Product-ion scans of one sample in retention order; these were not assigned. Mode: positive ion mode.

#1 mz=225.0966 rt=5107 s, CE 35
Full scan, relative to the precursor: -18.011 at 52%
104.890:7 136.982:6 147.017:5 161.063:6 165.016:10 167.171:4 179.167:7 183.025:22 183.972:41 189.078:25 197.038:13 206.963:100 208.044:10 209.076:5

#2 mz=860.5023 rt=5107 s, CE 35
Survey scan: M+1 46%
391.145:2 409.184:4 471.145:2 483.373:4 501.417:100 536.162:2 585.619:3 609.555:7 627.341:5 645.263:32 660.641:4 663.356:9 842.438:5

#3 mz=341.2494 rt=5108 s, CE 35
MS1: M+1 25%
151.072:11 189.141:7 191.198:8 203.135:8 217.102:11 231.186:8 243.211:23 245.211:8 247.233:8 257.178:9 259.227:6 271.144:6 285.145:9 323.275:100

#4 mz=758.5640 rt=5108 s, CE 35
423.250:56 465.504:59 469.315:41 478.146:94 499.255:36 502.401:51 549.463:44 561.368:100 593.453:86 625.575:36 699.615:40 708.389:45 724.202:38 740.585:90

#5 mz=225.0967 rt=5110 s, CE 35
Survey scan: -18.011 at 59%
105.107:3 147.087:3 164.955:15 167.077:3 168.961:5 179.052:6 182.923:9 183.937:44 189.118:10 193.111:4 197.081:9 206.987:100 208.266:10 209.047:4

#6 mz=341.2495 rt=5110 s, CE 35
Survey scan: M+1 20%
134.968:6 151.087:12 189.115:6 191.214:7 203.147:7 217.162:14 231.221:9 243.156:15 245.203:8 257.071:9 259.172:8 285.229:10 299.257:8 323.226:100

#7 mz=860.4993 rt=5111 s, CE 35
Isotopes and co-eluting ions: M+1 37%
307.287:3 355.017:3 409.392:5 433.146:3 483.421:11 501.475:100 609.399:4 645.542:40 660.185:3 663.428:10 674.445:4 807.775:3 816.448:3 824.089:5

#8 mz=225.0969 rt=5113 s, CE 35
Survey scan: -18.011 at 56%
104.921:6 165.132:12 169.111:8 179.119:4 181.097:4 183.087:17 183.965:22 189.082:15 195.050:6 197.081:5 206.992:100 208.116:11 208.913:4 210.114:4

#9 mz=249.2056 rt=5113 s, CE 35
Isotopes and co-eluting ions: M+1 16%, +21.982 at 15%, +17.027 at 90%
101.005:7 105.004:9 106.052:4 114.953:36 116.905:15 122.030:17 122.969:12 173.100:100 174.966:10 189.111:3 193.111:5 203.092:5 207.105:3 231.018:21

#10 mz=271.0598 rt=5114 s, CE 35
118.927:9 152.941:100 154.046:11 162.875:14 187.135:10 203.061:87 210.920:11 225.104:23 229.128:23 239.004:9 242.140:10 243.074:19 252.181:30 253.085:74

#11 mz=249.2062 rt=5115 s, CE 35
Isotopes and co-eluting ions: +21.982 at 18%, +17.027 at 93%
100.919:7 104.955:14 106.039:4 114.927:33 116.965:9 121.982:29 123.001:16 133.146:4 134.989:2 172.901:100 174.999:11 193.120:3 231.030:18 234.099:3

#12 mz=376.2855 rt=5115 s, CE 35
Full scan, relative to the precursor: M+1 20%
122.959:22 133.084:10 148.053:10 288.185:20 303.336:14 314.351:12 320.196:22 330.169:20 341.286:12 344.939:12 348.188:23 355.214:12 357.965:100 358.711:59

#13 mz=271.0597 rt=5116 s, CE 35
145.029:5 152.975:29 169.168:4 193.119:3 197.037:3 203.032:45 211.131:6 215.143:8 225.129:10 229.121:14 235.118:6 243.183:6 253.135:29 271.057:100

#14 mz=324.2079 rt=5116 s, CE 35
212.025:3 268.155:100

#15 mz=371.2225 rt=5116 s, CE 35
119.041:8 133.059:17 164.897:14 221.041:6 235.014:8 280.210:6 283.207:9 310.909:7 327.137:7 333.085:7 335.246:9 343.220:9 353.380:100 355.223:11

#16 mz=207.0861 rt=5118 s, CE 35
68.940:9 89.017:14 110.970:13 128.929:36 132.991:34 145.037:19 146.978:21 149.126:7 151.045:56 161.010:4 176.000:12 177.058:9 179.185:5 189.054:100

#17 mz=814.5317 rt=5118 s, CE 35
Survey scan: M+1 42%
281.135:43 311.173:45 393.309:59 492.969:59 555.301:45 567.435:86 573.818:41 620.114:43 652.248:92 666.293:68 680.573:86 778.699:66 796.505:100 804.379:52

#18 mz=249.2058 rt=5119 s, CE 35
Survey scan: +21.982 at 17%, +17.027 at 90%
100.915:7 104.882:36 105.883:11 114.985:26 116.970:14 121.981:68 123.028:28 172.912:100 174.928:7 189.105:2 191.076:3 204.773:2 207.084:3 230.986:20

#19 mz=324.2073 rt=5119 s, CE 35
212.115:4 268.165:100

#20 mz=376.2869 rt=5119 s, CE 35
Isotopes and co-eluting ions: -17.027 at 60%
154.837:19 191.084:22 226.896:19 264.116:31 290.129:24 314.342:49 319.151:30 320.292:22 340.243:19 341.203:27 346.243:22 348.125:38 358.380:100 359.175:60

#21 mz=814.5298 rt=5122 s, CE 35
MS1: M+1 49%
364.320:59 435.328:33 438.951:54 440.118:43 505.580:49 510.577:35 562.516:33 566.493:44 599.418:35 634.491:62 652.548:100 657.525:79 750.995:32 796.593:98

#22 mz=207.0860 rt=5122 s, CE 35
68.970:5 82.963:5 88.903:14 111.005:9 128.928:32 133.029:28 145.080:15 146.910:24 150.993:57 164.904:4 176.032:8 177.167:6 179.051:5 188.964:100

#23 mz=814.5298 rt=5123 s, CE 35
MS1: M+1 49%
327.180:29 363.024:28 386.677:28 411.093:31 551.474:31 553.405:42 567.481:40 653.321:29 660.983:38 667.596:32 757.694:29 770.722:27 779.371:31 797.241:100

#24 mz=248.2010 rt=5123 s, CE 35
105.040:47 121.994:100

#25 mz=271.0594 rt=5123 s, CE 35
144.916:11 152.985:97 203.060:100 211.174:10 215.065:15 225.093:27 229.147:25 235.179:10 243.074:14 252.231:28 253.183:63 254.271:11 255.162:11 256.230:10

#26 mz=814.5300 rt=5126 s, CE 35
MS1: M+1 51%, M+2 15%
313.048:58 453.274:26 476.360:21 505.320:28 619.381:33 652.324:91 656.314:27 666.600:46 683.827:24 704.799:29 727.764:36 768.857:58 778.818:23 796.522:100

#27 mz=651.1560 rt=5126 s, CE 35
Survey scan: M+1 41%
271.154:100 433.176:4 475.120:5 519.038:59 564.979:5 633.049:3

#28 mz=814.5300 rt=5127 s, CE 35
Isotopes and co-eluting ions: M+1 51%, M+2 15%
265.040:24 293.134:59 381.337:35 505.430:33 555.582:23 623.008:23 635.408:30 653.313:28 734.790:37 740.955:48 745.249:35 769.330:25 771.575:29 797.423:100

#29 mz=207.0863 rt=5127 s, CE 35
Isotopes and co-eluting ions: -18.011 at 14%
68.966:7 88.909:10 110.977:9 128.993:30 133.013:30 145.070:18 146.972:24 151.107:54 161.013:3 164.911:4 176.091:9 177.099:10 179.079:6 188.926:100

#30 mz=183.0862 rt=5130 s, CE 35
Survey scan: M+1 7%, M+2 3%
68.970:4 99.041:3 111.030:3 128.990:12 146.986:64 164.980:100

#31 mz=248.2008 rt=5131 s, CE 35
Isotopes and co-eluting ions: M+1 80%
105.017:45 121.961:100

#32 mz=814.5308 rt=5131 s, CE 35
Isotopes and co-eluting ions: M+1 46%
278.943:80 381.380:53 467.332:62 477.190:50 504.277:55 505.233:74 515.281:90 533.590:55 551.531:65 685.270:52 728.277:65 769.255:100 771.045:70 797.293:49

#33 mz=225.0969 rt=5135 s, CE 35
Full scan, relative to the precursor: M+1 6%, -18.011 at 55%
147.036:7 151.122:5 164.917:6 167.085:6 169.129:8 179.074:6 182.991:16 183.811:36 189.144:9 194.981:6 197.212:8 206.974:100 208.121:9 209.057:6

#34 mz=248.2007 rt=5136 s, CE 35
104.989:46 121.982:100

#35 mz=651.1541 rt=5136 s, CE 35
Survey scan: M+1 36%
271.034:100 313.138:2 433.149:4 475.096:3 519.106:53 565.114:7 633.460:2

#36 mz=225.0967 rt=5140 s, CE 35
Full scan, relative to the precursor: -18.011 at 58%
147.055:8 151.044:5 155.061:5 165.061:10 167.012:7 168.789:6 179.102:16 182.856:12 183.926:29 189.149:15 197.114:9 206.991:100 208.134:7 209.075:6

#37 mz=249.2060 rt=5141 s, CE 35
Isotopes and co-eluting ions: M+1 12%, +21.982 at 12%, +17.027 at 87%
104.935:43 106.010:15 114.936:27 116.934:11 121.973:100 123.083:35 133.027:2 173.054:76 174.901:6 191.137:3 192.988:3 231.068:15 234.157:2

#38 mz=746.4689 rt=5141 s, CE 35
250.963:22 258.120:13 312.695:15 348.904:12 424.304:12 517.427:100 527.481:17 584.103:12 661.092:14 666.242:21 671.429:13 686.566:23 708.269:13 728.356:36

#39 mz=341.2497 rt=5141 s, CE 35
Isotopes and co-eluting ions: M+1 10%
109.105:2 121.013:3 134.987:6 243.116:4 245.180:2 247.281:6 259.190:3 299.146:3 305.329:5 313.047:3 323.250:100

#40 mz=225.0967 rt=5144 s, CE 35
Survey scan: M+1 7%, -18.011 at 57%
147.105:10 161.164:6 165.101:20 169.130:7 179.185:13 183.086:21 183.879:37 189.044:15 194.997:6 197.122:12 206.901:100 208.139:11 209.005:8 210.110:7

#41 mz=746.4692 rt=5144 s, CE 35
244.944:9 455.557:32 499.452:49 517.447:100 531.717:14 549.570:10 555.023:9 559.485:12 595.506:11 668.134:17 709.767:14 727.492:9 728.469:40 729.513:10

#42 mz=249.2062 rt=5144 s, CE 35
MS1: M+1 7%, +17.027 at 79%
100.954:6 104.896:29 105.977:12 114.893:36 117.000:10 121.962:50 123.058:23 132.983:2 173.005:100 174.909:7 189.149:2 231.098:15

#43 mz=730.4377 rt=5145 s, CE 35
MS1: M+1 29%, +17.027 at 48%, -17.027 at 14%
369.428:7 399.012:8 426.057:8 461.333:18 499.318:26 532.794:9 533.435:100 567.164:9 600.155:14 632.158:11 668.402:10 694.877:57 699.893:14 712.411:11

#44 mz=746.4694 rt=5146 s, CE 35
357.215:8 387.029:6 499.491:34 517.322:100 527.502:7 531.461:20 548.993:16 559.063:8 607.481:12 655.404:6 672.703:6 699.661:7 710.336:12 727.981:25

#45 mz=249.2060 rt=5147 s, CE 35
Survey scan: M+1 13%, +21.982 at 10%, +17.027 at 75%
101.087:6 105.033:29 105.956:12 114.901:42 116.892:19 121.998:60 123.068:26 132.866:3 173.181:100 174.884:8 189.036:6 191.153:3 193.059:2 231.058:23

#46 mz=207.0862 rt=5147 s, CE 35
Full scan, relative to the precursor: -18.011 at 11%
128.878:5 133.041:4 145.105:2 146.955:6 151.057:11 175.169:19 176.032:100 177.064:17 179.110:10 189.021:12 191.994:19

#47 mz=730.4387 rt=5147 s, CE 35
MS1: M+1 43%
342.251:8 482.291:10 500.455:10 517.434:18 533.371:100 551.422:21 599.378:13 600.551:10 658.773:8 668.719:9 677.464:17 694.826:17 695.431:12 702.197:12

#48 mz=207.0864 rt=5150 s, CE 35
129.075:2 133.108:2 147.115:4 151.092:8 175.110:14 176.031:100 177.075:14 179.018:9 189.051:8 192.087:17

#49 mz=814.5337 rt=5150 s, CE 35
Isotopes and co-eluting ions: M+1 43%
255.942:32 270.214:16 417.181:12 423.432:24 482.422:18 505.438:11 632.731:20 652.499:100 658.270:40 665.673:18 712.104:23 761.052:15 778.271:13 796.701:13

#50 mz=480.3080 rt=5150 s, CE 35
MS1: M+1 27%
269.022:4 339.817:19 351.103:3 393.176:3 421.159:6 423.284:3 463.203:100

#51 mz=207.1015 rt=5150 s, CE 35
147.030:4 151.045:8 175.009:14 176.100:100 177.046:14 179.053:9 188.974:6 192.004:16

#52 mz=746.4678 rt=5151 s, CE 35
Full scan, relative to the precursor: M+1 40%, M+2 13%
228.179:44 239.170:46 453.342:58 515.655:50 517.609:100 535.232:57 575.505:65 617.149:46 656.352:50 661.697:56 671.766:49 689.674:48 700.983:41 729.241:81

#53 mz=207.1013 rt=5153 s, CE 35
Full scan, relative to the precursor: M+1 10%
147.058:4 151.071:7 175.117:16 176.084:100 177.046:15 179.088:8 189.032:4 192.022:15

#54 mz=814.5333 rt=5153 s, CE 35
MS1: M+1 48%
349.344:40 392.153:40 436.430:59 449.949:37 503.425:64 510.393:37 551.104:37 634.352:79 659.496:44 676.463:63 703.214:36 707.115:58 714.336:66 725.676:100

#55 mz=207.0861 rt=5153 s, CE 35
147.046:3 150.980:6 174.994:14 176.051:100 177.060:14 179.009:8 188.987:3 192.058:16

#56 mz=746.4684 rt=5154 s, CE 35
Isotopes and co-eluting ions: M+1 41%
336.251:34 500.268:62 517.384:25 518.380:68 533.197:28 535.232:45 585.110:20 589.520:21 612.979:23 625.461:21 644.258:55 685.393:25 711.910:43 729.584:100

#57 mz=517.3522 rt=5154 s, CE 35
227.047:3 251.073:2 255.257:3 273.189:4 331.319:3 389.399:5 393.363:2 407.301:11 425.384:11 443.378:9 447.362:3 481.292:5 499.321:100 500.094:3

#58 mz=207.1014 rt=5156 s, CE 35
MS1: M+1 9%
147.051:4 150.981:6 175.013:14 175.988:100 177.045:14 179.002:8 189.068:3 192.090:15

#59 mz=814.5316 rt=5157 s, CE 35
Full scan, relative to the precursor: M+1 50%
237.299:51 350.263:55 424.326:72 469.130:42 505.198:42 568.706:100 616.623:51 618.493:37 625.429:48 628.618:42 646.621:42 651.888:93 742.909:52 754.617:67

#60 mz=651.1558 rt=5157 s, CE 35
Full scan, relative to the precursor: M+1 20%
271.072:100 403.181:3 433.067:4 475.208:3 519.064:58 565.166:4 632.823:2

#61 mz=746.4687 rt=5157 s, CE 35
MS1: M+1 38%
310.171:21 403.285:27 448.078:25 453.437:24 500.453:43 518.296:100 532.289:27 617.589:23 631.382:47 678.824:57 689.545:30 715.870:54 729.193:67 730.118:33

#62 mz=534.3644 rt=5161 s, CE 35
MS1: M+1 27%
224.993:13 245.136:13 335.313:18 355.180:25 410.418:20 433.234:14 440.902:13 473.204:29 474.202:39 477.809:14 484.144:18 485.030:20 499.188:69 516.318:100

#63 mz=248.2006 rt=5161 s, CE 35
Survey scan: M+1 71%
104.982:44 121.986:100

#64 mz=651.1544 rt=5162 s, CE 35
270.995:100 403.213:2 433.090:4 475.126:2 519.154:57 565.130:7

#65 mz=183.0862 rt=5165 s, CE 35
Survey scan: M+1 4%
68.907:4 99.026:3 111.026:2 128.915:11 141.983:3 147.002:60 164.946:100

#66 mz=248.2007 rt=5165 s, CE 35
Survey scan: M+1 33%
104.927:47 122.002:100

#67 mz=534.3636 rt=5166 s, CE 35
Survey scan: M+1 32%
183.161:15 355.265:38 363.169:13 367.332:14 384.271:32 402.425:28 409.157:22 426.247:15 473.180:15 476.510:14 499.267:100 511.938:23 516.176:67 517.167:32

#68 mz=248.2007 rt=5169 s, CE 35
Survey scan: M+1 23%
104.934:44 122.003:100

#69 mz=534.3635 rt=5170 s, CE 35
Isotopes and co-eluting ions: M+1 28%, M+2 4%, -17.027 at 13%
249.170:12 319.365:16 337.218:39 354.683:52 355.420:37 384.704:12 409.234:11 411.163:13 430.885:14 460.406:13 474.667:15 499.388:100 516.230:79 516.922:61

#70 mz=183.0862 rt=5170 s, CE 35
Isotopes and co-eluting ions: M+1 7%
68.942:4 98.984:3 110.962:3 128.995:11 141.979:3 146.954:63 164.947:100

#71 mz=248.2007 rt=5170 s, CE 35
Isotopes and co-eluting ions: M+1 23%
104.952:50 106.030:24 121.984:100 123.021:54

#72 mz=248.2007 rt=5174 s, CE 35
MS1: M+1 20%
104.940:49 105.947:24 121.941:100 122.974:56

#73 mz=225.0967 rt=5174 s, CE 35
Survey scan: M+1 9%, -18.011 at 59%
95.065:8 104.866:16 143.063:9 165.064:17 166.883:9 169.134:10 179.195:16 182.988:51 184.036:51 189.147:19 197.161:40 207.182:80 208.892:26 210.186:100

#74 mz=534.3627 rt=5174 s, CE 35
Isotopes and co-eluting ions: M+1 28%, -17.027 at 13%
255.125:32 305.221:27 323.241:28 349.427:22 361.659:18 384.818:47 461.415:24 471.712:34 475.371:59 477.391:38 489.396:26 491.315:18 499.404:26 517.268:100

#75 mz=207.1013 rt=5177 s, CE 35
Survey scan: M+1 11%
147.015:3 151.098:6 175.030:13 176.025:100 177.158:14 179.026:7 189.059:2 192.006:14

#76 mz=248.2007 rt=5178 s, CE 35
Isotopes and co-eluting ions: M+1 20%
104.919:49 106.049:34 121.961:100 122.957:77

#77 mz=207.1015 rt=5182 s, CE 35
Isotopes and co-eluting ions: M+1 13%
146.952:4 151.011:6 175.010:14 176.014:100 177.087:15 179.079:8 189.061:4 192.005:16

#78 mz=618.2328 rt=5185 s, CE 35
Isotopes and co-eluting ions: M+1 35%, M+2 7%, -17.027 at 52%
287.147:25 345.211:22 364.172:27 391.215:26 419.158:33 438.844:25 446.190:25 487.387:31 499.381:32 520.451:22 556.815:53 560.691:22 599.916:100 600.708:58

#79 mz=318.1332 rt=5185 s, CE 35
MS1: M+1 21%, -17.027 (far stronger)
233.089:17 233.926:30 247.006:16 270.138:18 272.140:20 281.736:22 282.816:23 286.920:33 288.198:39 289.982:42 299.367:27 300.266:97 300.911:100 309.037:19

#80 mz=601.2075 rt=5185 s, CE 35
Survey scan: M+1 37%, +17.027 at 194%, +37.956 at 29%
209.256:22 232.931:100 270.274:47 271.195:24 301.038:80 356.321:26 435.344:30 513.330:41 537.138:43 541.432:47 555.060:96 565.410:27 582.466:50 583.309:54

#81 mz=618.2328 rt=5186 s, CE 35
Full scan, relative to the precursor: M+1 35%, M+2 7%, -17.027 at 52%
225.112:26 233.146:17 277.232:22 417.071:21 443.148:17 459.377:26 468.969:17 551.558:23 559.284:38 560.647:17 561.458:40 583.632:23 600.554:55 601.315:100

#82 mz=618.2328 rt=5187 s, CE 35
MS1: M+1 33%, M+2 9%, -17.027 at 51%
276.131:26 300.287:27 332.194:36 470.000:47 485.334:43 500.114:29 530.439:45 557.413:30 563.489:38 574.233:39 583.054:63 599.524:100 600.511:65 601.497:29

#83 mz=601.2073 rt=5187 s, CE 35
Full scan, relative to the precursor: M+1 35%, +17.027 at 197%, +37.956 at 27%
233.041:100 301.057:85 341.208:17 411.338:18 441.290:18 451.195:44 469.208:15 541.325:28 548.325:14 554.859:16 555.468:16 569.229:20 582.365:37 583.329:24

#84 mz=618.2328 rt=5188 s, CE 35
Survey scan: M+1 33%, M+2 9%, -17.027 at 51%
297.269:18 371.291:19 429.411:28 433.428:26 468.682:40 489.317:25 497.729:19 519.285:26 552.688:17 563.234:17 582.910:17 589.451:19 600.370:42 601.454:100

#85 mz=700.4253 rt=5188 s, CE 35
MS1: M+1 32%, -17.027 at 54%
353.174:17 371.394:19 400.148:33 423.288:27 503.370:100 512.544:17 521.290:43 612.605:30 631.030:17 640.262:20 647.550:24 654.312:31 659.810:36 682.419:35

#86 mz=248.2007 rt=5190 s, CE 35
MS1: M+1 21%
104.889:47 121.971:100

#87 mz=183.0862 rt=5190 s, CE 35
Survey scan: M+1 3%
68.917:4 99.019:3 110.946:4 129.048:11 146.960:59 164.945:100

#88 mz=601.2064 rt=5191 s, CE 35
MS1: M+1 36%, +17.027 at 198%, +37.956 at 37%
233.152:95 270.109:25 271.341:28 301.075:100 419.666:36 451.203:50 481.013:29 508.722:24 529.454:24 546.983:32 555.328:40 557.605:25 582.484:66 583.333:95

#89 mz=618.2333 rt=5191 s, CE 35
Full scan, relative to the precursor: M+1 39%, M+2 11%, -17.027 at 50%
221.207:16 256.967:20 263.130:18 297.228:25 405.068:19 468.413:20 483.152:21 559.368:19 573.553:30 582.436:23 586.908:22 599.869:23 600.822:16 601.517:100

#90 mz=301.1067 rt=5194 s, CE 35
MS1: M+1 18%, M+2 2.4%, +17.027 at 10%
233.019:100

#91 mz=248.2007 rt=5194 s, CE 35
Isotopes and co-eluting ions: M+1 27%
104.934:47 121.991:100

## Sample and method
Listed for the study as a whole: Petroselinum crispum, blank sample
Instrument: LTQ-FT (Thermo Fisher Scientific)
Run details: treatment: greenhouse grown; organism: Petroselinum crispum; cultivar: Paramount; tissue: shoot
Project: LC-MS analysis of parsley
Accession: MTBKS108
